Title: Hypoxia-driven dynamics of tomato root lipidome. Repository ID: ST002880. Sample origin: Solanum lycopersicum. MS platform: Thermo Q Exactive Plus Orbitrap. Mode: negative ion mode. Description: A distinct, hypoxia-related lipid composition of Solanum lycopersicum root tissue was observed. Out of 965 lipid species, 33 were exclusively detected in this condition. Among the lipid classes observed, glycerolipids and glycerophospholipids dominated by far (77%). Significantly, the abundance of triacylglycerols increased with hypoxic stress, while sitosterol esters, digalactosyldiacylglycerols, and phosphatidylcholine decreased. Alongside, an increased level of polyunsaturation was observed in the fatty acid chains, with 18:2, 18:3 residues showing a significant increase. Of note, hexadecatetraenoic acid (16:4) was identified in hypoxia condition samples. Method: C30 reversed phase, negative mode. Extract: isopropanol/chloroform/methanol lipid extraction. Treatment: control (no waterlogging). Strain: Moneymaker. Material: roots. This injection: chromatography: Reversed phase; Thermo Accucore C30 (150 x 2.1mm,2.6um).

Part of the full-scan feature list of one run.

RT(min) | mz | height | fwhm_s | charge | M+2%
4.58 | 737.3971 | 4.9e5 | 14 | 1 | 10
4.58 | 454.1454 | 1.1e5 | 10 | - | -
4.58 | 851.3733 | 8.0e4 | 13 | 1 | -
4.58 | 307.1725 | 7.9e4 | 26 | - | -
4.61 | 536.3199 | 8.6e4 | 27 | - | -
4.63 | 337.2175 | 1.7e5 | 13 | 1 | -
4.63 | 545.2481 | 1.5e5 | 48 | - | -
4.63 | 569.2971 | 1.4e5 | 11 | - | -
4.63 | 356.1299 | 1.1e5 | 22 | - | -
4.66 | 370.1306 | 2.1e5 | 21 | - | -
4.66 | 328.1350 | 1.4e5 | 22 | - | -
4.66 | 551.3441 | 1.3e5 | 10 | - | -
4.66 | 132.8990 | 1.2e5 | 16 | - | -
4.69 | 519.3116 | 8.8e4 | 16 | 1 | -
4.69 | 297.2436 | 8.1e4 | 35 | - | -
4.71 | 136.8904 | 5.8e5 | 18 | - | -
4.71 | 170.8324 | 5.7e5 | 13 | - | -
4.71 | 197.8073 | 3.9e5 | 11 | - | -
4.71 | 168.8353 | 3.6e5 | 13 | - | -
4.71 | 195.8102 | 3.4e5 | 11 | - | -
4.71 | 172.8291 | 2.8e5 | 11 | - | -
4.71 | 135.8936 | 2.3e5 | 21 | - | -
4.71 | 199.8044 | 1.9e5 | 11 | - | -
4.71 | 179.8915 | 1.2e5 | 18 | - | -
4.71 | 174.8282 | 1.1e5 | 13 | - | -
4.71 | 163.8964 | 9.6e4 | 22 | - | -
4.71 | 321.8144 | 7.6e4 | 6 | - | -
4.74 | 115.9153 | 1.3e5 | 42 | - | -
4.74 | 482.9574 | 1.1e5 | 69 | - | -
4.74 | 473.2301 | 1.0e5 | 43 | - | -
4.74 | 517.2960 | 8.5e4 | 11 | - | -
4.77 | 118.9250 | 5.5e5 | 18 | - | -
4.77 | 405.2219 | 1.7e5 | 23 | 1 | -
4.77 | 446.1404 | 1.4e5 | 21 | 1 | -
4.77 | 519.1987 | 1.2e5 | 23 | 1 | -
4.79 | 473.2090 | 2.6e5 | 24 | 1 | -
4.79 | 144.9161 | 7.8e4 | 18 | - | -
4.85 | 370.2964 | 3.0e5 | 13 | 1 | -
4.85 | 499.2427 | 1.2e5 | 51 | - | -
4.85 | 849.4494 | 1.2e5 | 16 | 1 | -
4.85 | 115.9607 | 1.1e5 | 27 | - | -
4.85 | 423.2482 | 1.0e5 | 16 | - | -
4.85 | 484.9544 | 9.8e4 | 43 | - | -
4.85 | 438.2847 | 7.8e4 | 23 | - | -
4.87 | 437.2701 | 2.3e5 | 26 | 1 | -
4.87 | 472.1987 | 1.7e5 | 13 | - | -
4.87 | 144.9165 | 7.7e4 | 18 | - | -
4.87 | 484.2734 | 7.7e4 | 13 | - | -
4.90 | 113.0231 | 2.1e5 | 53 | - | -
4.90 | 562.9739 | 1.1e5 | 39 | - | -
4.90 | 518.2033 | 1.1e5 | 14 | - | -
4.90 | 447.2966 | 7.7e4 | 22 | - | -
4.93 | 481.2842 | 8.2e5 | 11 | 1 | -
4.93 | 568.3622 | 3.4e5 | 14 | 1 | -
4.93 | 307.2282 | 1.2e5 | 13 | - | -
4.93 | 448.9965 | 1.0e5 | 19 | - | -
4.93 | 373.1877 | 8.7e4 | 14 | - | -
4.98 | 112.9806 | 1.6e5 | 69 | - | -
4.98 | 112.9452 | 1.2e5 | 19 | - | -
4.98 | 113.0240 | 8.5e4 | 8 | - | -
5.01 | 564.9708 | 7.5e4 | 45 | - | -
5.03 | 353.1428 | 5.2e5 | 22 | 1 | -
5.03 | 535.3000 | 3.6e5 | 24 | 1 | -
5.03 | 669.1750 | 9.6e4 | 26 | - | -
5.03 | 382.1456 | 8.8e4 | 14 | - | -
5.03 | 581.3056 | 7.5e4 | 13 | - | -
5.06 | 409.2734 | 1.1e5 | 11 | - | -
5.06 | 276.2096 | 8.6e4 | 16 | - | -
5.09 | 533.2788 | 1.6e5 | 11 | - | -
5.11 | 480.3097 | 4.3e5 | 14 | 1 | -
5.14 | 285.2437 | 2.0e5 | 16 | 1 | -
5.17 | 144.9162 | 8.3e4 | 66 | - | -
5.19 | 342.8550 | 2.3e5 | 87 | - | -
5.19 | 354.1442 | 8.8e4 | 21 | - | -
5.25 | 341.8574 | 1.9e5 | 219 | - | -
5.25 | 253.2173 | 1.7e5 | 21 | - | -
5.25 | 116.9237 | 1.1e5 | 5 | - | -
5.25 | 659.4315 | 1.0e5 | 16 | - | -
5.25 | 639.1816 | 7.8e4 | 11 | - | -
5.27 | 437.2578 | 3.6e5 | 13 | 1 | -
5.27 | 115.9236 | 1.5e5 | 114 | - | -
5.27 | 299.2230 | 1.2e5 | 24 | - | -
5.27 | 260.8992 | 1.1e5 | 35 | - | -
5.27 | 144.9282 | 8.8e4 | 62 | - | -
5.35 | 779.4075 | 5.7e5 | 11 | 1 | -
5.35 | 893.3845 | 4.0e5 | 10 | 1 | 18
5.35 | 130.9277 | 3.7e5 | 24 | - | -
5.35 | 115.8788 | 1.4e5 | 22 | - | -
5.35 | 158.9691 | 1.3e5 | 14 | - | -
5.35 | 166.9775 | 1.2e5 | 21 | - | -
5.35 | 506.3243 | 8.7e4 | 6 | - | -
5.35 | 381.1667 | 8.5e4 | 19 | - | -
5.38 | 158.9091 | 1.4e5 | 13 | - | -
5.38 | 847.3946 | 1.1e5 | 10 | 1 | -
5.38 | 408.1610 | 7.4e4 | 21 | - | -
5.41 | 475.2854 | 4.5e5 | 11 | 1 | -
5.41 | 313.2387 | 1.6e5 | 30 | 1 | -
5.41 | 655.2134 | 1.0e5 | 13 | 1 | -
5.41 | 538.1334 | 9.8e4 | 19 | - | -
5.41 | 507.3117 | 9.0e4 | 11 | - | -
